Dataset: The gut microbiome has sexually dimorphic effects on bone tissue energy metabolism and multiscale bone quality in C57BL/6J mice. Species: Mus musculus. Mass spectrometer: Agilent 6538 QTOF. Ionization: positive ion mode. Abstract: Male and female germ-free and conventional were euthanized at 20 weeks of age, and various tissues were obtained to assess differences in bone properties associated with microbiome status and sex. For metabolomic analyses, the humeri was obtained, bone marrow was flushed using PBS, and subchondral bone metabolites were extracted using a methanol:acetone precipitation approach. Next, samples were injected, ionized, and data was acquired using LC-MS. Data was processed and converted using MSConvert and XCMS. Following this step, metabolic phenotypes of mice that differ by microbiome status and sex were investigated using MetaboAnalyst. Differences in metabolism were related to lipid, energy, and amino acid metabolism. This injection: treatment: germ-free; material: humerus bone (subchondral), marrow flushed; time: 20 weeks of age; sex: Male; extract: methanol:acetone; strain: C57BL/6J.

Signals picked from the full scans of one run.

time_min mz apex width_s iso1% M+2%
19.28 193.928 2.4e3 45 - -
19.28 138.961 1.5e3 18 - -
19.28 153.000 1.3e3 12 - -
19.31 150.933 1.5e3 10 - -
19.33 174.143 2.7e3 57 - -
19.33 301.134 2.0e3 19 - -
19.33 126.124 1.9e3 15 - -
19.33 243.936 1.2e3 15 - -
19.35 116.928 3.4e3 157 - -
19.35 149.905 1.5e3 20 - -
19.35 123.027 1.4e3 30 - -
19.37 158.976 2.8e3 10 - -
19.37 110.970 2.1e3 112 - -
19.40 149.901 1.6e3 23 - -
19.40 142.958 1.3e3 11 - -
19.42 109.099 1.4e3 8 - -
19.42 143.995 1.2e3 22 - -
19.42 198.909 1.2e3 11 - -
19.44 134.988 1.7e3 25 - -
19.44 204.889 1.6e3 12 - -
19.44 132.099 1.3e3 20 - -
19.44 248.893 1.1e3 22 - -
19.46 111.940 2.2e3 25 - -
19.46 133.004 1.2e3 10 - -
19.49 132.899 3.9e3 105 - -
19.49 148.906 1.7e3 37 - -
19.49 110.067 1.6e3 74 - -
19.51 305.239 1.6e3 7 - -
19.53 226.901 1.4e3 16 - -
19.53 130.962 1.3e3 18 - -
19.53 205.905 1.1e3 11 - -
19.56 175.915 2.9e3 124 - -
19.56 112.987 1.8e3 42 - -
19.58 150.912 1.7e3 27 - -
19.60 120.968 7.1e3 14 - -
19.60 193.923 2.3e3 20 - -
19.60 381.291 1.7e3 26 - -
19.60 204.884 1.7e3 26 - -
19.60 240.958 1.5e3 8 - -
19.62 105.008 1.6e3 8 - -
19.62 215.083 1.6e3 12 - -
19.62 167.913 1.1e3 14 - -
19.65 138.097 2.5e3 41 - -
19.67 133.908 1.4e3 20 - -
19.67 305.154 1.1e3 8 - -
19.69 239.234 1.3e3 15 - -
19.69 243.936 1.1e3 11 - -
19.71 158.959 2.5e3 40 - -
19.71 111.943 2.3e3 12 - -
19.74 161.977 1.9e3 8 - -
19.74 231.905 1.4e3 8 - -
19.76 150.933 1.7e3 11 - -
19.76 149.935 1.3e3 10 - -
19.78 113.939 1.7e3 10 - -
19.80 1243.957 2.7e3 245 - -
19.83 150.929 1.7e3 35 - -
19.83 146.077 1.6e3 41 - -
19.83 138.961 1.5e3 25 - -
19.83 1559.909 1.5e3 110 - -
19.83 305.148 1.1e3 8 - -
19.85 140.981 1.8e3 20 - -
19.85 126.124 1.6e3 23 - -
19.87 217.103 4.1e3 60 - -
19.87 126.965 3.5e3 22 - -
19.87 193.991 2.2e3 114 - -
19.87 425.210 1.5e3 53 - -
19.87 126.997 1.5e3 20 - -
19.87 120.903 1.4e3 10 - -
19.87 110.056 1.2e3 14 - -
19.90 130.982 2.4e3 22 - -
19.90 111.965 1.7e3 57 - -
19.92 149.042 2.0e3 41 - -
19.92 177.950 1.2e3 8 - -
19.94 115.975 3.4e3 65 - -
19.94 158.976 3.1e3 12 - -
19.94 111.940 2.4e3 41 - -
19.94 240.953 2.0e3 82 - -
19.94 220.932 1.8e3 29 - -
19.94 226.901 1.7e3 45 - -
19.94 123.077 1.7e3 18 - -
19.94 198.909 1.5e3 37 - -
19.96 149.901 1.9e3 29 - -
19.96 301.134 1.8e3 53 - -
19.99 178.024 1.9e3 34 - -
19.99 204.884 1.9e3 18 - -
19.99 120.949 1.5e3 18 - -
19.99 130.155 1.1e3 11 - -
20.01 130.922 3.7e3 184 - -
20.03 138.097 2.0e3 11 - -
20.03 108.077 1.1e3 14 - -
20.03 140.981 1.0e3 8 - -
20.03 259.125 1.0e3 11 - -
20.05 193.928 2.0e3 29 - -
20.05 112.987 1.3e3 23 - -
20.05 220.927 1.1e3 8 - -
20.08 130.978 2.0e3 8 - -
20.08 105.008 1.3e3 8 - -
20.10 120.968 5.8e3 11 - -
20.10 191.938 2.0e3 68 - -
20.12 110.956 2.2e3 14 - -
20.12 120.078 1.4e3 14 - -
20.12 239.234 9.9e2 7 - -
20.15 100.074 1.5e3 19 - -
20.15 381.291 1.4e3 29 - -
20.15 121.964 1.4e3 10 - -
20.15 369.345 1.2e3 11 - -
20.15 116.958 1.1e3 14 - -
20.19 132.936 1.8e3 127 - -
20.19 204.889 1.2e3 11 - -
20.19 123.027 1.0e3 11 - -
20.21 117.931 4.5e3 135 - -
20.21 136.057 4.0e3 131 - -
20.21 158.959 2.3e3 5 - -
20.21 215.119 8.8e2 11 - -
20.24 114.914 1.3e3 8 - -
20.24 243.936 1.1e3 14 - -
20.26 120.964 6.9e3 18 - -
20.26 145.925 1.6e3 18 - -
20.26 148.906 1.6e3 16 - -
20.26 105.940 1.5e3 18 - -
20.30 121.968 1.4e3 20 - -
20.33 134.940 2.6e3 185 - -
20.33 161.977 1.8e3 53 - -
20.33 204.884 1.3e3 18 - -
20.33 105.008 1.3e3 8 - -
20.35 126.062 1.4e3 25 - -
20.35 191.952 1.3e3 15 - -
20.37 147.087 1.7e3 74 - -
20.37 110.067 1.7e3 60 - -
20.37 294.896 1.2e3 14 - -
20.40 193.923 2.0e3 48 - -
20.40 167.913 1.3e3 23 - -
20.40 133.908 1.2e3 12 - -
20.40 215.083 1.0e3 11 - -
20.42 112.046 1.3e3 18 - -
20.42 295.188 1.1e3 8 - -
20.44 100.939 4.4e3 12 - -
20.44 1543.935 9.0e2 11 - -
20.46 126.965 2.1e3 11 - -
20.46 109.099 1.6e3 18 - -
20.46 124.036 1.2e3 14 - -
20.49 353.263 3.6e3 188 - -
20.49 149.905 1.9e3 14 - -
20.49 112.987 1.4e3 27 - -
20.49 102.123 1.1e3 10 - -
20.51 220.932 1.4e3 23 - -
20.51 305.154 1.2e3 26 - -
20.51 150.933 1.2e3 14 - -
20.53 120.968 5.2e3 31 - -
20.53 195.909 3.5e3 157 - -
20.53 140.981 1.6e3 10 - -
20.53 305.239 1.3e3 105 - -
20.53 143.995 1.1e3 8 - -
20.58 130.982 2.1e3 41 - -
20.58 111.940 2.0e3 16 - -
20.58 126.961 1.9e3 18 - -
20.58 126.997 1.7e3 14 - -
20.58 110.974 1.7e3 22 - -
20.58 138.101 1.6e3 5 - -
20.58 116.947 1.2e3 12 - -
20.60 248.893 1.2e3 41 - -
20.60 120.903 1.0e3 14 - -
20.62 145.925 1.2e3 31 - -
20.62 120.949 1.1e3 7 - -
20.64 293.202 1.1e3 20 - -
20.67 156.887 2.2e3 14 - -
20.67 132.063 2.1e3 65 - -
20.67 150.912 1.5e3 46 - -
20.69 105.940 1.5e3 15 - -
20.69 156.957 1.4e3 68 - -
20.69 243.936 1.2e3 22 - -
20.71 149.901 1.4e3 11 - -
20.71 150.123 1.2e3 12 - -
20.74 133.008 1.9e3 14 - -
20.74 105.068 1.2e3 12 - -
20.76 176.926 4.9e3 170 - -
20.76 193.928 1.7e3 23 - -
20.76 110.970 1.5e3 20 - -
20.78 138.097 1.8e3 20 - -
20.78 121.968 1.4e3 23 - -
20.78 178.024 1.3e3 15 - -
20.80 114.955 3.5e3 41 - -
20.80 110.056 2.0e3 42 - -
20.83 134.891 2.4e3 86 - -
20.83 1259.930 1.7e3 22 - -
20.83 100.074 1.7e3 60 - -
20.83 114.985 1.3e3 11 - -
20.83 133.908 1.2e3 25 - -
20.83 137.106 1.1e3 8 - -
20.85 161.981 1.7e3 20 - -
20.85 231.905 1.3e3 10 - -
20.85 208.906 1.2e3 10 - -
20.87 137.962 2.7e3 14 - -
20.87 1221.976 2.1e3 57 - -
20.87 148.906 1.3e3 22 - -
20.87 150.908 1.2e3 8 - -
20.89 142.954 1.0e3 18 - -
20.94 115.975 2.6e3 8 - -
20.94 134.988 2.0e3 69 - -
20.94 126.997 1.6e3 18 - -
20.94 226.901 1.4e3 48 - -
20.94 245.106 1.2e3 14 - -
20.96 176.986 1.9e3 30 - -
20.96 126.961 1.8e3 11 - -
20.96 215.119 1.1e3 19 - -
20.99 110.056 1.6e3 74 - -
20.99 239.234 1.5e3 20 - -
21.01 150.912 1.7e3 19 - -
21.01 150.929 1.4e3 10 - -
21.01 132.099 1.3e3 27 - -
21.01 347.125 1.1e3 11 - -
21.03 141.957 6.6e3 22 - -
21.03 217.103 4.8e3 65 - -
21.03 130.982 3.1e3 20 - -
21.03 294.896 1.8e3 34 - -
21.03 146.077 1.3e3 59 - -
21.03 150.933 1.2e3 16 - -
21.05 142.945 1.6e3 12 - -
21.05 133.008 1.3e3 30 - -
21.08 102.053 3.2e3 72 - -
21.08 113.939 1.5e3 16 - -
21.10 137.958 2.3e3 14 - -
21.12 214.915 2.7e3 18 - -
21.12 102.951 2.1e3 89 - -
21.12 161.977 2.1e3 30 - -
21.12 193.923 1.5e3 7 - -
21.12 112.987 1.4e3 25 - -
21.14 130.998 3.4e3 144 - -
21.14 137.962 2.4e3 16 - -
21.14 267.113 1.3e3 33 - -
21.14 140.981 1.2e3 7 - -
21.17 381.291 1.6e3 98 - -
21.17 128.960 1.4e3 8 - -
21.19 110.945 2.4e3 14 - -
21.19 126.062 1.5e3 29 - -
21.19 153.000 1.4e3 34 - -
21.19 231.905 1.1e3 18 - -
21.21 120.968 4.6e3 14 - -
21.21 111.940 1.7e3 10 - -
21.21 297.164 1.6e3 94 - -
21.21 156.957 1.4e3 20 - -
21.24 239.234 1.4e3 19 - -
21.24 277.210 1.2e3 16 - -
21.26 1543.934 1.3e3 56 - -
21.26 248.893 1.3e3 8 - -
21.26 139.002 1.2e3 11 - -
21.26 305.154 1.2e3 22 - -
21.26 414.266 7.9e2 14 - -
21.28 105.068 1.1e3 19 - -
21.28 223.093 8.4e2 20 - -
21.30 257.242 4.3e3 424 - -
21.30 158.976 2.8e3 41 - -
21.30 425.210 2.0e3 18 - -
21.30 214.910 1.6e3 10 - -
21.30 295.188 1.3e3 35 - -
21.33 413.261 3.6e3 178 - -
21.33 285.276 2.9e3 59 - -
21.33 114.951 1.9e3 23 - -
21.33 132.899 1.4e3 12 - -
21.33 172.093 1.1e3 25 - -
21.35 279.223 1.1e3 12 - -
21.37 285.271 4.1e3 15 - -
21.37 323.221 1.4e3 16 - -
21.37 258.247 1.0e3 23 - -
21.39 126.066 1.2e3 11 - -
21.39 269.129 1.0e3 40 - -
21.42 250.174 1.2e3 29 - -
21.44 120.964 1.8e3 15 - -
21.44 173.076 1.2e3 12 - -
21.44 110.974 8.9e2 18 - -
21.48 217.097 5.5e3 37 - -
21.48 248.893 1.5e3 12 - -
21.48 231.905 1.0e3 12 - -
21.48 286.276 9.1e2 16 - -
21.48 288.918 8.9e2 12 - -
21.51 305.154 1.3e3 10 - -
21.51 425.210 1.3e3 11 - -
21.51 259.125 1.0e3 11 - -
21.51 262.129 9.0e2 18 - -
21.51 161.101 8.2e2 8 - -
21.53 123.962 1.6e3 16 - -
21.58 128.069 1.4e3 26 - -
21.58 120.078 1.2e3 14 - -
21.58 161.977 8.4e2 12 - -
21.58 198.121 8.2e2 10 - -
21.58 295.188 7.9e2 11 - -
21.60 111.943 1.5e3 15 - -
21.60 126.961 1.3e3 11 - -
21.60 158.972 1.2e3 12 - -
21.60 144.062 1.0e3 8 - -
21.60 221.874 9.0e2 12 - -
21.60 256.261 8.3e2 11 - -
21.64 243.882 9.2e2 10 - -
21.64 259.108 8.7e2 15 - -
21.67 239.234 1.4e3 12 - -
21.67 267.113 9.6e2 5 - -
21.71 305.148 2.4e3 12 - -
21.71 111.940 1.8e3 23 - -
21.73 414.266 8.7e2 15 - -
21.76 305.239 7.3e2 5 - -
21.78 132.099 1.4e3 34 - -
21.78 106.062 1.1e3 8 - -
21.78 158.066 1.1e3 10 - -
21.78 337.097 8.9e2 10 - -
21.83 550.620 8.3e2 10 - -
21.85 217.103 6.5e3 37 - -
21.87 126.961 1.9e3 11 - -
21.87 200.950 1.8e3 7 - -
21.87 104.104 9.1e2 12 - -
21.89 121.086 1.4e3 29 - -
21.89 111.943 1.3e3 12 - -
21.89 267.113 1.0e3 7 - -
21.92 308.859 2.5e3 8 - -
21.92 362.897 2.2e3 14 - -
21.92 114.088 2.2e3 34 - -
21.92 259.108 1.5e3 14 - -
21.92 249.899 1.4e3 10 - -
21.92 260.925 1.2e3 16 - -
21.94 334.879 1.6e3 22 - -
21.94 226.152 1.3e3 18 - -
21.98 164.925 7.9e3 33 - -
21.98 148.110 2.3e3 23 - -
21.98 249.904 1.5e3 15 - -
21.98 650.763 1.2e3 12 - -
22.01 590.809 2.7e3 11 - -
22.01 438.187 1.4e3 7 - -
22.03 675.778 2.2e3 12 - -
22.03 480.811 2.0e3 7 - -
22.03 142.945 1.4e3 41 - -
22.03 419.855 1.3e3 14 - -
22.03 453.786 1.2e3 12 - -
22.05 192.941 6.0e3 19 - -
22.05 335.872 5.4e3 20 - -
22.05 277.917 5.2e3 22 - -
22.05 590.801 3.1e3 15 - -
22.05 310.855 2.4e3 20 - -
22.05 478.807 2.3e3 20 - -
22.05 337.870 2.2e3 16 - -
22.05 252.898 2.0e3 14 - -
22.05 297.164 1.8e3 19 - -
22.05 422.846 1.7e3 11 - -
22.05 623.742 1.6e3 15 - -
22.05 733.737 1.6e3 15 - -
22.05 735.736 1.3e3 14 - -
22.08 505.829 3.9e3 12 - -
22.08 563.787 2.7e3 11 - -
22.08 648.760 2.5e3 14 - -
22.08 252.893 2.4e3 11 - -
22.08 223.878 2.0e3 16 - -
22.08 532.844 1.9e3 11 - -
22.08 439.812 1.8e3 7 - -
22.08 565.788 1.8e3 18 - -
22.08 395.830 1.6e3 20 - -
22.08 538.761 1.2e3 15 - -
22.10 165.922 4.2e3 19 - -
22.10 362.890 4.0e3 14 - -
22.10 308.853 3.8e3 16 - -
22.10 447.872 2.9e3 18 - -
22.10 393.833 1.9e3 22 - -
22.10 536.769 1.6e3 11 - -
22.10 283.833 1.4e3 11 - -
22.10 301.134 1.3e3 7 - -
22.10 354.840 1.2e3 8 - -
22.12 217.097 7.3e3 16 - -
22.12 250.900 4.9e3 23 - -
22.12 420.853 3.5e3 19 - -
22.12 260.925 1.9e3 12 - -
22.12 471.847 1.3e3 12 - -
22.17 295.147 2.9e3 128 - -
22.17 148.089 2.8e3 18 - -
22.17 172.089 2.0e3 5 - -
22.17 124.606 2.0e3 15 - -
22.17 122.080 1.7e3 11 - -
22.17 124.683 1.4e3 11 - -
22.17 173.076 1.3e3 33 - -
22.17 124.710 1.3e3 16 - -
22.19 124.384 3.8e3 22 - -
22.19 124.520 2.5e3 18 - -
22.19 158.066 2.5e3 8 - -
22.19 124.559 2.4e3 8 - -
22.19 125.154 2.4e3 19 - -
22.19 215.083 2.4e3 49 - -
22.19 124.574 2.1e3 14 - -
22.19 180.147 2.0e3 10 - -
22.19 318.884 1.9e3 12 - -
22.19 124.695 1.5e3 8 - -
22.21 124.427 3.9e3 8 - -
22.21 453.157 2.1e3 15 - -
22.21 133.072 1.9e3 37 - -
22.21 124.637 1.9e3 10 - -
22.21 124.629 1.8e3 20 - -
22.23 161.106 3.2e3 20 - -
22.23 233.906 2.7e3 22 - -
22.23 124.547 2.3e3 18 - -
22.23 389.243 2.1e3 30 - -
22.23 590.826 1.3e3 8 - -
22.26 175.118 3.7e3 27 - -
22.26 174.143 3.5e3 44 - -
22.26 262.129 1.9e3 30 - -
22.26 338.337 1.7e3 25 - -
